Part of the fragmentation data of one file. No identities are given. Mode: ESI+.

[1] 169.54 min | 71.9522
Tall [25-100%]:
42.0343, 55.0551, 55.9352, 56.0496, 57.0579, 71.9521
Medium [5-25%]:
43.9527, 44.0510, 53.9402, 55.0174, 55.9560

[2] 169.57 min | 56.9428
Tall [25-100%]:
56.9424
Medium [5-25%]:
42.0325
Short [0-5%]:
55.0373

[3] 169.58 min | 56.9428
Tall [25-100%]:
55.9347
Medium [5-25%]:
56.9421, 56.9647
Short [0-5%]:
56.0495, 56.9900

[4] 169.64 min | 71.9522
Tall [25-100%]:
42.0338, 44.0503, 55.0545, 56.0492, 57.0581, 71.9519
Medium [5-25%]:
55.9350
Short [0-5%]:
55.2627

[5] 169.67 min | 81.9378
Tall [25-100%]:
40.9870, 53.0384, 55.9336, 80.0504
Medium [5-25%]:
50.9872, 67.0428

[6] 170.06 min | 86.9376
Tall [25-100%]:
56.9425, 69.9336, 70.9420
Medium [5-25%]:
42.9659, 43.0368, 53.9394, 55.9342, 56.0487, 58.0628

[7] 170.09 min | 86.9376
Tall [25-100%]:
69.9339, 70.9417
Medium [5-25%]:
44.0494, 44.9912, 53.9396, 55.9349, 56.0482, 56.9434, 57.0575
Short [0-5%]:
43.0535, 70.0954

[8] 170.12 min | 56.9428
Tall [25-100%]:
56.9422
Medium [5-25%]:
42.0348

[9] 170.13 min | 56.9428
Tall [25-100%]:
56.9420
Medium [5-25%]:
42.0341
Short [0-5%]:
41.0278

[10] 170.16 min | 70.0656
Tall [25-100%]:
43.0561, 53.0394, 70.0650
Medium [5-25%]:
68.0475
Short [0-5%]:
41.8674, 42.4763

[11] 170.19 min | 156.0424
Tall [25-100%]:
54.0336, 57.9360, 70.9394, 70.9586, 108.0794, 114.9476, 156.0426
Medium [5-25%]:
68.9355, 96.9378

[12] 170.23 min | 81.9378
Tall [25-100%]:
62.9822
Medium [5-25%]:
63.0139

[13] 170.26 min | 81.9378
Tall [25-100%]:
51.0237, 67.0413, 79.9406
Medium [5-25%]:
49.9880, 51.0448, 53.9364
Short [0-5%]:
50.9887, 67.0710

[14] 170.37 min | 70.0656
Tall [25-100%]:
70.0662
Medium [5-25%]:
43.0308, 43.0550, 43.2340, 57.9341
Short [0-5%]:
44.0609

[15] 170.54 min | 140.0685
Tall [25-100%]:
54.9472, 83.9304, 96.0783
Medium [5-25%]:
52.9985, 53.9387, 95.9732, 98.9600, 98.9734, 104.0102, 121.9522, 140.0666
Short [0-5%]:
56.9423, 94.0644, 98.9389

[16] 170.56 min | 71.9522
Tall [25-100%]:
41.0392, 42.0346, 55.9566, 56.0492, 57.0584, 71.9519
Medium [5-25%]:
55.9344, 58.0661
Short [0-5%]:
44.0493, 55.0539, 55.2141, 56.9639

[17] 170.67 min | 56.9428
Tall [25-100%]:
56.9422
Short [0-5%]:
42.0348

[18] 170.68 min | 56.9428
Tall [25-100%]:
55.9346
Medium [5-25%]:
56.9416, 56.9651
Short [0-5%]:
56.0498, 57.0523, 57.0716

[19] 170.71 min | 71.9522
Tall [25-100%]:
44.0499, 55.9351, 55.9574, 56.0496, 57.0576, 71.9525
Medium [5-25%]:
42.0334, 42.0410, 55.0541, 70.0671

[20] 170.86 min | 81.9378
Tall [25-100%]:
40.9884, 43.0288, 79.0555

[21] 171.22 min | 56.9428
Tall [25-100%]:
56.9416
Medium [5-25%]:
42.0335

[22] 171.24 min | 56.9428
Tall [25-100%]:
56.9421
Medium [5-25%]:
42.0334

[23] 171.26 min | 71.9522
Tall [25-100%]:
42.0340, 55.9344, 57.0579, 71.9508
Medium [5-25%]:
44.0501, 53.9407, 55.0541, 55.9565
Short [0-5%]:
57.0786

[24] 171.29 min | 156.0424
Tall [25-100%]:
51.9405, 70.9426, 84.0796, 96.9387, 97.9672, 100.9288
Medium [5-25%]:
56.9422, 71.9531, 112.0572
Short [0-5%]:
51.9726

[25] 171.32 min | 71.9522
Tall [25-100%]:
42.0345, 55.0535, 55.9350, 55.9568, 56.0500, 57.0579, 71.9523
Medium [5-25%]:
44.0490, 53.0374, 70.0641
Short [0-5%]:
55.3318

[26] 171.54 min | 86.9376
Tall [25-100%]:
42.0413, 53.9395, 56.0487, 59.9299, 70.9421, 71.0722, 86.9358
Medium [5-25%]:
44.0471, 55.9338, 55.9546, 56.9427, 58.9541, 58.9907, 69.9321
Short [0-5%]:
71.1018

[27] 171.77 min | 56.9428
Tall [25-100%]:
56.9426
Short [0-5%]:
41.0268, 42.0353

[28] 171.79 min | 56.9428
Tall [25-100%]:
55.9347
Medium [5-25%]:
56.9426, 56.9652
Short [0-5%]:
56.0489, 56.0850

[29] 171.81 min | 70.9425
Tall [25-100%]:
53.0393, 53.9395, 70.9409
Medium [5-25%]:
41.0394, 42.0334, 55.0429
Short [0-5%]:
53.9720

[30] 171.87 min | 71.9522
Tall [25-100%]:
42.0339, 55.0555, 55.9345, 57.0575
Medium [5-25%]:
44.0496, 55.9575, 71.9528
Short [0-5%]:
55.1432, 56.0497

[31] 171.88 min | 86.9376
Tall [25-100%]:
41.0385, 53.9385, 69.9340, 70.9422
Medium [5-25%]:
40.9699, 42.9669, 45.0526, 58.0670, 58.9404, 86.9369

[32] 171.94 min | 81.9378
Tall [25-100%]:
40.9870, 53.0392, 53.9388, 54.0340, 54.9459, 67.0398
Medium [5-25%]:
55.9337

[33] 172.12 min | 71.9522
Tall [25-100%]:
55.0551, 55.9345, 57.0579, 71.9517
Medium [5-25%]:
42.0334, 43.9529, 44.0514, 53.0383
Short [0-5%]:
40.1444, 56.0493, 56.0978

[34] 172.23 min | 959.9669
Tall [25-100%]:
913.5750, 959.9634
Medium [5-25%]:
311.3575

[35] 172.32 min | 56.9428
Tall [25-100%]:
56.9421
Medium [5-25%]:
41.0260

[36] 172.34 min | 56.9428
Tall [25-100%]:
55.9348
Medium [5-25%]:
56.9423, 56.9651
Short [0-5%]:
55.9911, 56.0487

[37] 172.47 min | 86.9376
Tall [25-100%]:
41.0388, 69.9336
Medium [5-25%]:
44.0140, 44.9964, 45.9780, 53.9392, 56.9430, 58.0638, 69.9577, 70.9398
Short [0-5%]:
45.0427

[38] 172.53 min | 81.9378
Tall [25-100%]:
40.9872, 41.0384

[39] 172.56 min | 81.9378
Tall [25-100%]:
41.0391, 49.9879, 67.0415, 81.9387
Medium [5-25%]:
40.0171

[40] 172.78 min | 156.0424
Tall [25-100%]:
52.9481, 55.0172, 67.9361, 68.9662, 70.0658, 72.9363, 73.9555, 81.0542, 84.9377, 96.9380, 100.9334, 110.9639, 114.9479
Medium [5-25%]:
68.9904, 71.9528, 100.9537, 109.9604, 120.9472

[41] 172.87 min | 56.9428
Tall [25-100%]:
55.9346
Medium [5-25%]:
56.9427, 56.9650
Short [0-5%]:
56.0149, 56.0487

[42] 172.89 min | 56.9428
Tall [25-100%]:
56.9423
Short [0-5%]:
42.0350

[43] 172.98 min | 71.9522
Tall [25-100%]:
42.0343, 56.0492, 57.0578, 71.9527
Medium [5-25%]:
44.0505, 55.0546, 55.9357, 55.9561
Short [0-5%]:
43.5568, 55.1649, 57.1837, 57.3919

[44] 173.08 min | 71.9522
Tall [25-100%]:
42.0335, 55.0540, 55.9346, 56.0487, 57.0572, 71.9518
Medium [5-25%]:
53.0366, 56.0364
Short [0-5%]:
57.3417

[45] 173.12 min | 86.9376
Tall [25-100%]:
69.9349, 70.9411
Medium [5-25%]:
44.0496, 53.9387, 56.9419

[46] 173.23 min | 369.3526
Tall [25-100%]:
83.0849, 95.0850, 109.1016, 135.1189, 147.1169, 369.3472
Medium [5-25%]:
55.0540, 57.0704, 93.0715, 111.1169, 119.0853, 121.0988, 123.1171, 133.1010, 161.1325, 187.1457, 189.1588, 247.2427

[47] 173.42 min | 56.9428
Tall [25-100%]:
55.9347, 56.9424, 56.9650
Short [0-5%]:
56.0493

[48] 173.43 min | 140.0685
Tall [25-100%]:
54.9473, 96.0772
Medium [5-25%]:
70.9412, 74.9354, 83.9295, 98.9340, 111.9425, 140.0678
Short [0-5%]:
51.9407, 57.9352, 67.9310, 80.9939, 95.0585, 108.9555

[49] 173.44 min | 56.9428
Tall [25-100%]:
55.9346, 56.9423
Medium [5-25%]:
56.9642
Short [0-5%]:
56.0498, 57.0418

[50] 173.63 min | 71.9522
Tall [25-100%]:
55.0542, 56.0497, 57.0577, 71.9516
Medium [5-25%]:
42.0340, 43.0536, 44.0071, 44.0494, 53.0387, 53.9390, 55.9347, 55.9579
Short [0-5%]:
55.3604, 57.1923, 57.2785

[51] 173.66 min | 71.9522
Tall [25-100%]:
42.0343, 55.0540, 55.9353, 56.0492, 57.0572, 71.9520
Medium [5-25%]:
44.0493
Short [0-5%]:
55.0806

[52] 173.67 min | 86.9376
Tall [25-100%]:
69.9338, 70.9410
Medium [5-25%]:
41.9585, 43.0544, 44.0511, 53.9392, 56.9410, 86.9362

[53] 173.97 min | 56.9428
Tall [25-100%]:
55.9348
Medium [5-25%]:
56.9424, 56.9649
Short [0-5%]:
56.0478

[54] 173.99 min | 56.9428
Tall [25-100%]:
55.9347, 56.9424
Medium [5-25%]:
56.0496, 56.9648

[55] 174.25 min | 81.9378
Tall [25-100%]:
40.9868, 41.0382, 55.0557
Medium [5-25%]:
40.0309, 53.0377, 54.0412

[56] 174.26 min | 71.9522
Tall [25-100%]:
42.0340, 55.9346, 55.9573, 56.0500, 57.0572, 71.9526
Medium [5-25%]:
43.9526, 55.0544, 58.2690, 70.0673
Short [0-5%]:
44.0493

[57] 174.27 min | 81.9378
Tall [25-100%]:
67.0425, 79.9425
Medium [5-25%]:
41.0376
Short [0-5%]:
67.0645, 79.9737

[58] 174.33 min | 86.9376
Tall [25-100%]:
55.9350, 69.9341, 70.9418
Medium [5-25%]:
41.0400, 42.9689, 53.9397, 58.9387, 68.9816

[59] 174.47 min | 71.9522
Tall [25-100%]:
57.0573, 71.9529
Medium [5-25%]:
42.0345, 55.0539, 55.9342
Short [0-5%]:
55.9583

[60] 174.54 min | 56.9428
Tall [25-100%]:
56.9426
Medium [5-25%]:
54.0333
Short [0-5%]:
42.0343

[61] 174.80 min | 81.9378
Tall [25-100%]:
40.9891, 41.0380

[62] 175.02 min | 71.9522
Tall [25-100%]:
42.0346, 44.0498, 55.0545, 55.9345, 55.9574, 56.0505, 57.0576, 71.9512
Medium [5-25%]:
44.2623, 56.4394

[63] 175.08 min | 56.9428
Tall [25-100%]:
55.9349, 56.9423
Medium [5-25%]:
56.0498, 56.9655

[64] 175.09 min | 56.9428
Tall [25-100%]:
56.9420
Medium [5-25%]:
40.0266, 41.0383

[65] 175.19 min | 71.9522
Tall [25-100%]:
42.0345, 55.0545, 55.9347, 55.9567, 56.0489, 57.0579, 71.9518
Medium [5-25%]:
44.0200, 70.0651
Short [0-5%]:
56.1054

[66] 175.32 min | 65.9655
Tall [25-100%]:
65.9651
Medium [5-25%]:
40.0185

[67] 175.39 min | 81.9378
Tall [25-100%]:
40.0194, 55.0421, 55.0531, 55.9328, 62.9618, 67.0407, 68.0362
Medium [5-25%]:
40.9885, 67.0696

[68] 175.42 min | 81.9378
Tall [25-100%]:
55.0190
Medium [5-25%]:
55.0397, 55.0500, 66.9971

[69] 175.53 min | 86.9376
Tall [25-100%]:
41.0382, 42.9667, 69.9342, 70.9419
Medium [5-25%]:
45.0461, 55.9333, 56.9425, 58.9390
Short [0-5%]:
57.0575

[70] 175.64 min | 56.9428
Tall [25-100%]:
55.9347, 56.9420
Medium [5-25%]:
56.9643
Short [0-5%]:
55.9820, 56.0582

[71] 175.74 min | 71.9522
Tall [25-100%]:
42.0346, 55.0545, 55.9345, 56.0508, 57.0579, 71.9518
Medium [5-25%]:
44.0496, 55.9573
Short [0-5%]:
42.2009, 57.0848

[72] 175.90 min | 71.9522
Tall [25-100%]:
41.0394, 42.0345, 44.0503, 55.9342, 55.9569, 56.0506, 57.0579, 70.0652, 71.9521
Short [0-5%]:
55.0539, 56.0765

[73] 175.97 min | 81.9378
Tall [25-100%]:
54.9379, 56.9667
Medium [5-25%]:
79.9420

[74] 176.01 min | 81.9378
Tall [25-100%]:
40.9872, 53.9382, 55.9353
Short [0-5%]:
55.9651

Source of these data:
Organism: Homo sapiens
Instrument: 6545 Q-TOF LC/MS
Study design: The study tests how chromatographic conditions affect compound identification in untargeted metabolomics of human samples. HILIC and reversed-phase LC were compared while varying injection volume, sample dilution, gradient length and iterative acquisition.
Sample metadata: dose: 50 uL injection
Project: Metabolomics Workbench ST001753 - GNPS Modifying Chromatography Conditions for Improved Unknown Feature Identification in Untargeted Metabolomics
